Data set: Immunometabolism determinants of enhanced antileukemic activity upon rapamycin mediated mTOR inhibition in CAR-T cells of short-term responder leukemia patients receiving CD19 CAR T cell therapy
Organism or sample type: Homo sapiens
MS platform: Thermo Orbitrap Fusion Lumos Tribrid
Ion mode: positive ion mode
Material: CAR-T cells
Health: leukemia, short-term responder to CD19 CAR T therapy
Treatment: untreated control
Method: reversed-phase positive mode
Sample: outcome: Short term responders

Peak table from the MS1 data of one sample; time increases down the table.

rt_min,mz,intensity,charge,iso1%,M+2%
13.03,527.2459,3.1e5,-,-,-
13.04,432.2379,1.1e6,-,-,-
13.04,307.1532,6.8e5,-,-,-
13.04,573.2880,5.0e5,-,-,-
13.04,263.2005,3.5e5,-,-,-
13.04,502.2931,3.3e5,-,-,-
13.06,616.4266,3.8e5,-,-,-
13.06,183.1744,3.6e5,-,-,-
13.07,307.1886,2.1e6,1,23,-
13.07,412.3211,6.3e5,-,-,-
13.07,511.2513,5.1e5,-,-,-
13.07,415.2116,4.8e5,-,-,-
13.07,531.2776,3.8e5,-,-,-
13.07,569.2932,3.6e5,-,-,-
13.07,411.2731,3.2e5,-,-,-
13.07,587.3036,3.0e5,-,-,-
13.10,226.1228,8.5e5,-,-,-
13.11,177.0547,6.7e5,-,-,-
13.11,485.2724,6.2e5,-,-,-
13.11,223.0964,4.4e5,-,-,-
13.11,399.2375,3.7e5,-,-,-
13.11,270.2145,2.9e5,-,-,-
13.12,149.0233,1.1e6,-,-,-
13.12,321.2048,3.7e5,-,-,-
13.13,263.1639,7.9e5,-,-,-
13.13,449.1489,6.6e5,-,-,-
13.13,471.2577,3.6e5,-,-,-
13.13,477.2300,3.0e5,-,-,-
13.14,103.9555,3.1e5,-,-,-
13.15,388.2693,3.2e5,-,-,-
13.15,323.2212,3.0e5,-,-,-
13.15,378.2487,3.0e5,-,-,-
13.16,242.2116,9.4e5,-,-,-
13.16,277.1789,6.8e5,-,-,-
13.16,432.2592,5.1e5,-,-,-
13.16,341.2320,4.9e5,-,-,-
13.16,556.4049,4.4e5,-,-,-
13.16,348.3259,3.9e5,-,-,-
13.16,173.1325,3.0e5,-,-,-
13.16,386.1867,2.9e5,-,-,-
13.17,557.2932,6.0e5,-,-,-
13.17,272.2585,4.1e5,-,-,-
13.17,485.2357,3.6e5,-,-,-
13.17,422.2385,3.3e5,-,-,-
13.17,457.2043,3.3e5,-,-,-
13.17,217.1224,2.9e5,-,-,-
13.19,285.2061,1.1e6,-,-,-
13.19,404.2280,3.2e5,-,-,-
13.19,421.2589,3.1e5,-,-,-
13.19,279.1209,2.9e5,-,-,-
13.20,366.2919,4.7e5,-,-,-
13.20,527.8490,1.8e6,-,-,-
13.20,504.8333,1.3e6,-,-,-
13.20,481.8170,7.7e5,-,-,-
13.20,111.5217,5.2e5,-,-,-
13.20,221.1902,4.1e5,-,-,-
13.20,445.2410,3.1e5,-,-,-
13.20,495.2962,3.0e5,-,-,-
13.20,365.1571,2.9e5,-,-,-
13.22,449.3483,6.6e5,-,-,-
13.22,495.2569,5.1e5,-,-,-
13.22,414.2155,4.1e5,-,-,-
13.22,155.0703,3.4e5,-,-,-
13.22,613.3192,3.4e5,-,-,-
13.23,165.9829,4.8e5,-,-,-
13.24,415.2116,2.0e6,1,26,-
13.24,337.2003,5.8e5,-,-,-
13.24,437.1936,4.6e5,-,-,-
13.25,255.1955,2.1e6,1,21,-
13.25,333.1672,8.6e5,-,-,-
13.25,276.1934,7.3e5,-,-,-
13.25,272.2219,4.5e5,-,-,-
13.25,191.1795,4.0e5,-,-,-
13.25,300.2533,3.9e5,-,-,-
13.25,631.3298,3.8e5,-,-,-
13.25,543.3143,3.2e5,-,-,-
13.26,171.1379,7.1e5,-,-,-
13.26,237.1120,6.2e5,-,-,-
13.26,331.0022,5.8e5,-,-,-
13.26,555.2775,4.2e5,-,-,-
13.26,397.2583,4.0e5,-,-,-
13.26,479.2623,3.8e5,-,-,-
13.26,251.0002,3.4e5,-,-,-
13.26,290.1964,3.1e5,-,-,-
13.26,527.2838,3.0e5,-,-,-
13.26,137.0597,3.0e5,-,-,-
13.27,267.1219,1.1e6,-,-,-
13.27,465.2463,4.6e5,-,-,-
13.27,531.2410,3.4e5,-,-,-
13.28,285.1323,5.9e5,-,-,-
13.28,219.1744,3.6e5,-,-,-
13.28,421.2204,3.4e5,-,-,-
13.28,471.2578,3.1e5,-,-,-
13.28,589.2827,3.1e5,-,-,-
13.28,537.2672,3.0e5,-,-,-
13.29,269.2112,1.3e6,1,22,-
13.29,571.3090,3.9e5,-,-,-
13.29,102.0338,3.4e5,-,-,-
13.29,474.2697,3.3e5,-,-,-
13.29,418.2799,3.3e5,-,-,-
